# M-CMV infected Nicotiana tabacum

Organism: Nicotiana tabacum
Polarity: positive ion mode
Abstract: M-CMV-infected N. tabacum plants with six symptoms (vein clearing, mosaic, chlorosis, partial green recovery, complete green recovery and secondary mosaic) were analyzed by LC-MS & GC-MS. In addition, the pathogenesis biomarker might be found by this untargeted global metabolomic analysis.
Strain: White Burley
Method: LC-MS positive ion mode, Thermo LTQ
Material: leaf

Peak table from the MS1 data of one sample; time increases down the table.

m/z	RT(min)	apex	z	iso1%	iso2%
639.3	5.27	1.6e4	-	-	-
822.8	5.27	1.4e4	-	-	-
527.7	5.28	3.2e4	-	-	-
718.1	5.28	2.3e4	-	-	-
695.6	5.29	2.7e4	-	-	-
723.7	5.29	1.6e4	-	-	-
708.0	5.30	4.7e4	-	-	-
389.4	5.30	1.9e4	-	-	-
754.2	5.30	1.9e4	-	-	-
714.1	5.30	1.6e4	-	-	-
256.3	5.30	1.3e4	-	-	-
766.7	5.30	1.3e4	-	-	-
878.5	5.30	2.0e4	-	-	-
635.3	5.30	1.4e4	-	-	-
651.6	5.30	1.4e4	-	-	-
394.7	5.30	1.4e4	-	-	-
327.4	5.31	6.2e4	-	-	-
881.0	5.31	4.2e4	-	-	-
743.5	5.31	3.5e4	1	56	-
639.7	5.31	2.8e4	-	-	-
665.2	5.31	2.1e4	-	-	-
751.0	5.31	1.6e4	-	-	-
259.2	5.31	1.6e4	-	-	-
508.2	5.31	1.6e4	-	-	-
888.3	5.31	1.4e4	-	-	-
288.4	5.32	5.1e4	-	-	-
614.7	5.32	3.5e4	-	-	-
615.6	5.32	2.6e4	-	-	-
616.0	5.32	2.5e4	-	-	-
317.4	5.32	2.3e4	-	-	-
284.2	5.32	1.5e4	-	-	-
413.6	5.32	1.5e4	-	-	-
622.7	5.32	1.4e4	-	-	-
599.2	5.32	1.4e4	-	-	-
330.2	5.32	6.6e4	-	-	-
294.2	5.32	5.7e4	-	-	-
293.3	5.32	5.4e4	-	-	-
571.1	5.32	5.4e4	-	-	-
637.2	5.32	3.5e4	-	-	-
440.9	5.32	3.4e4	-	-	-
